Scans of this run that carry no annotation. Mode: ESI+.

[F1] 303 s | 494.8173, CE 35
453.850 100 / 470.979 2 / 471.603 8

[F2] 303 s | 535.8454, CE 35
262.890 15 / 334.330 7 / 390.029 87 / 402.080 10 / 415.236 10 / 454.059 7 / 462.378 66 / 474.181 21 / 480.802 29 / 489.891 100 / 490.856 62 / 491.838 31 / 492.873 13 / 498.682 7 / 505.430 10 / 508.039 8 / 509.842 16 / 515.321 24 / 517.929 30 / 518.549 29 / 522.335 26 / 527.010 59

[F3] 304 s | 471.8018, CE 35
319.003 10 / 381.724 25 / 383.043 14 / 395.020 14 / 427.322 14 / 428.045 6 / 430.774 100 / 434.792 11 / 441.449 46 / 443.208 17 / 444.290 17 / 449.366 24 / 450.426 72 / 454.065 31 / 457.735 22 / 459.510 27 / 466.113 7 / 467.741 16

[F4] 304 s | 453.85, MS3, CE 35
363.873 100 / 379.932 7 / 408.881 32 / 426.952 3

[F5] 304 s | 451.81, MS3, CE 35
362.007 98 / 407.002 100

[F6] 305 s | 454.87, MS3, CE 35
137.349 96 / 258.922 60 / 292.857 100 / 364.731 71 / 409.648 65 / 410.277 78

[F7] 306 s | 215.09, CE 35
117.106 2 / 168.970 3 / 179.082 3 / 185.133 2 / 187.085 5 / 197.024 100

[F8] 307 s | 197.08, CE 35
83.018 2 / 110.880 10 / 113.093 2 / 122.883 3 / 124.923 2 / 135.070 4 / 137.038 6 / 138.889 5 / 140.988 5 / 151.088 19 / 154.945 3 / 155.965 5 / 161.091 14 / 167.064 4 / 168.994 42 / 179.054 100

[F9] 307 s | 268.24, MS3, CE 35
212.061 100 / 252.046 4

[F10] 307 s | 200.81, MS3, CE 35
154.951 100 / 170.989 12 / 172.666 21

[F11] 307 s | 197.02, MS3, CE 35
70.825 3 / 80.925 6 / 83.062 3 / 92.973 2 / 96.912 5 / 98.806 4 / 107.087 5 / 108.966 16 / 110.933 9 / 122.961 12 / 128.427 2 / 133.078 6 / 140.909 6 / 148.850 4 / 151.066 30 / 152.966 11 / 154.936 5 / 160.982 45 / 166.924 4 / 168.968 85 / 178.945 100

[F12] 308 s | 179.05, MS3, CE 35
104.825 4 / 106.866 4 / 109.106 6 / 117.220 4 / 132.977 24 / 136.965 37 / 151.050 100 / 161.044 27

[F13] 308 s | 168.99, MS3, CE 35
106.695 6 / 122.947 6 / 125.178 14 / 126.994 7 / 140.992 100 / 151.089 67

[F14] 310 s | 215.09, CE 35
153.020 2 / 155.065 3 / 169.031 6 / 179.002 4 / 186.902 3 / 197.055 100

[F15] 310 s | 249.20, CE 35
100.906 5 / 114.018 4 / 114.892 24 / 159.204 3 / 172.926 100 / 175.057 6 / 191.002 9 / 193.087 7 / 203.082 21 / 205.077 2 / 207.980 3 / 220.912 13 / 231.061 25

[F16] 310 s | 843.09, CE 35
248.489 100 / 671.357 75 / 796.883 83

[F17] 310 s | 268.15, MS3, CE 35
183.973 4 / 212.163 100 / 252.147 5

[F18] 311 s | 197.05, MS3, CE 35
81.096 5 / 95.007 3 / 96.694 6 / 104.939 13 / 111.012 21 / 133.142 4 / 139.061 4 / 151.014 32 / 157.195 3 / 161.015 31 / 166.802 7 / 169.073 86 / 179.037 100

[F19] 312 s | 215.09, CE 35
151.078 3 / 154.911 2 / 168.977 6 / 179.030 4 / 186.999 3 / 197.087 100

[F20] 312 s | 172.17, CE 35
93.882 3 / 112.860 11 / 123.909 3 / 125.991 6 / 130.115 24 / 130.941 100 / 135.872 5 / 149.070 7 / 150.865 2 / 153.978 82

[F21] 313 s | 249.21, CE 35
114.871 36 / 116.944 8 / 172.924 100 / 175.050 16 / 188.095 5 / 191.993 2 / 203.022 30 / 204.924 6 / 221.092 7 / 231.092 22

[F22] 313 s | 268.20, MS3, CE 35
212.117 100 / 252.223 8

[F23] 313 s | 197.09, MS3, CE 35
68.914 3 / 85.022 3 / 85.706 3 / 96.902 3 / 109.043 3 / 111.070 19 / 123.064 4 / 125.111 7 / 126.997 2 / 133.092 3 / 141.027 4 / 149.076 4 / 151.025 17 / 155.043 8 / 155.828 2 / 161.087 35 / 167.819 2 / 169.014 66 / 178.973 100

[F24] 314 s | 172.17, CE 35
71.940 5 / 112.956 7 / 125.003 9 / 125.968 7 / 130.870 100 / 145.182 2 / 154.006 55

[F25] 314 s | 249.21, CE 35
114.878 47 / 116.876 15 / 160.924 3 / 163.030 2 / 172.931 100 / 174.974 11 / 188.997 4 / 191.164 3 / 198.092 6 / 203.010 22 / 205.123 3 / 205.919 3 / 206.956 4 / 213.111 3 / 220.955 11 / 226.168 3 / 231.002 18

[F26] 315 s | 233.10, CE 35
116.900 2 / 147.076 4 / 173.137 19 / 175.214 3 / 177.036 18 / 187.112 25 / 189.091 3 / 190.177 4 / 191.847 100 / 196.843 8 / 203.071 5 / 205.180 18 / 209.957 4 / 215.065 51 / 217.887 7

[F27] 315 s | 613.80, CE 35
283.023 34 / 567.666 100 / 572.638 35

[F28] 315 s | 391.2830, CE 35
148.958 68 / 150.034 71 / 166.964 41 / 167.982 44 / 260.303 10 / 261.065 46 / 278.979 26 / 279.885 100 / 333.301 7 / 374.870 19

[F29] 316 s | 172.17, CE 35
74.903 4 / 88.974 7 / 96.939 4 / 112.864 13 / 117.099 5 / 130.896 100 / 154.079 58 / 155.011 16

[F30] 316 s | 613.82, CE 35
213.861 47 / 312.272 100

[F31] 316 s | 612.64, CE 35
445.068 12 / 466.497 17 / 591.347 100

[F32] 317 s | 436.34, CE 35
279.083 3 / 324.720 2 / 391.150 100 / 417.938 2 / 420.442 8 / 422.287 5

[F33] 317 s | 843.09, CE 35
817.671 100

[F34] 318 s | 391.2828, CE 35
149.010 100 / 149.926 44 / 150.995 4 / 166.992 29 / 167.979 14 / 216.835 4 / 260.858 41 / 262.278 18 / 265.217 15 / 279.008 26 / 280.106 86 / 301.715 8 / 313.389 14 / 327.956 18 / 345.863 8 / 350.904 17 / 364.811 5 / 369.033 11 / 373.846 33

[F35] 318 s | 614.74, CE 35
521.555 15 / 574.612 19 / 603.491 100

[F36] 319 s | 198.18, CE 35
67.001 12 / 69.098 25 / 78.907 47 / 82.976 45 / 84.942 19 / 92.979 43 / 94.990 15 / 97.081 100 / 106.905 15 / 111.894 21 / 114.065 25 / 121.037 68 / 127.998 21 / 138.170 22 / 151.949 66 / 153.057 39 / 154.979 13 / 156.036 43 / 156.943 52 / 163.050 65 / 170.073 87 / 180.026 76

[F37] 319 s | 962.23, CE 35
282.180 100

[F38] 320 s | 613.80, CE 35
358.120 35 / 473.313 49 / 517.523 21 / 531.217 80 / 552.097 38 / 599.915 100

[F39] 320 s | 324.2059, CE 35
268.223 17 / 269.277 100 / 307.110 4

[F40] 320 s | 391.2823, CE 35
149.092 100 / 149.937 31 / 167.048 31 / 167.896 22 / 260.902 29 / 261.879 21 / 278.200 6 / 279.239 59 / 280.176 71 / 348.083 2 / 356.918 4 / 362.144 6 / 374.808 29

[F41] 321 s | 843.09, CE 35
714.338 36 / 745.147 67 / 796.866 100

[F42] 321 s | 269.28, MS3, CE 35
185.182 2 / 212.157 36 / 213.151 100 / 253.366 6

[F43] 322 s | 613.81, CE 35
455.277 100 / 501.097 27 / 519.398 19 / 525.183 59 / 539.869 69

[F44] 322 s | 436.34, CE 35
162.816 3 / 391.036 100 / 391.719 3 / 395.362 7 / 416.014 11 / 417.688 5 / 427.130 6

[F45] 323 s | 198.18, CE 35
67.017 8 / 68.930 17 / 78.942 10 / 81.074 15 / 82.956 30 / 92.896 13 / 95.066 5 / 97.037 42 / 100.097 8 / 106.944 14 / 109.866 9 / 120.997 42 / 124.132 6 / 128.080 4 / 138.069 19 / 138.929 18 / 151.983 24 / 161.902 10 / 163.129 17 / 169.962 14 / 180.012 100 / 181.135 15

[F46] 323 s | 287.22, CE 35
159.180 46 / 199.036 20 / 202.975 21 / 215.091 65 / 223.043 23 / 224.819 100 / 225.934 39 / 264.882 28 / 269.095 59 / 270.087 40

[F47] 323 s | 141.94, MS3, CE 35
97.880 100 / 113.930 9

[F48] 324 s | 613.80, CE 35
337.650 72 / 460.368 37 / 583.833 100

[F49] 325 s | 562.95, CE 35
389.328 100 / 545.955 58

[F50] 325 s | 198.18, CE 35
68.971 11 / 78.985 14 / 82.917 56 / 93.036 17 / 95.107 15 / 96.926 26 / 99.921 16 / 106.953 10 / 109.135 6 / 110.864 41 / 121.117 17 / 123.042 6 / 125.158 5 / 133.009 5 / 135.160 18 / 151.872 27 / 153.846 7 / 157.065 44 / 160.864 7 / 161.924 5 / 170.151 33 / 180.218 100

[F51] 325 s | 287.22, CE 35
160.946 5 / 174.961 8 / 189.138 7 / 215.153 25 / 223.180 14 / 225.140 6 / 229.156 12 / 231.138 13 / 239.791 15 / 241.181 45 / 242.269 16 / 243.190 18 / 246.053 29 / 246.815 6 / 251.253 7 / 259.091 14 / 266.017 12 / 269.079 100 / 270.174 9 / 270.802 3

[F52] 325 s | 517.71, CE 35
396.247 100 / 480.797 64

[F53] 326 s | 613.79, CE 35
326.893 100 / 468.269 87 / 592.647 44

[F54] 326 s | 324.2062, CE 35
211.967 3 / 268.159 20 / 269.142 100 / 307.243 3

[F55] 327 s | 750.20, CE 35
657.294 78 / 714.687 100

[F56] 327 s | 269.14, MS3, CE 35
120.809 2 / 212.093 22 / 213.128 100

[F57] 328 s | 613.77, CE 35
286.894 41 / 433.327 47 / 455.181 16 / 533.592 100 / 566.472 45 / 579.383 25

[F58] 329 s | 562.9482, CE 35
399.157 9 / 517.248 34 / 526.956 53 / 539.605 64 / 545.200 52 / 550.160 100

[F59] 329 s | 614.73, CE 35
309.128 100 / 443.242 78 / 533.138 90 / 549.805 86 / 569.055 56 / 571.597 71

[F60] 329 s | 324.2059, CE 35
209.205 2 / 212.176 4 / 268.198 32 / 269.132 100 / 307.268 10

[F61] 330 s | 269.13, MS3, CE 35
212.036 10 / 213.057 100 / 248.746 6 / 253.135 7

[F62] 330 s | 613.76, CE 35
255.134 59 / 300.752 27 / 410.905 100

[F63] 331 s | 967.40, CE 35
776.035 22 / 939.249 100

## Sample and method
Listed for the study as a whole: food metagenome, blank sample
Mass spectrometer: LTQ-FT (Thermo Fisher Scientific)
Run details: food: Yogurt; organism: food metagenome
Study: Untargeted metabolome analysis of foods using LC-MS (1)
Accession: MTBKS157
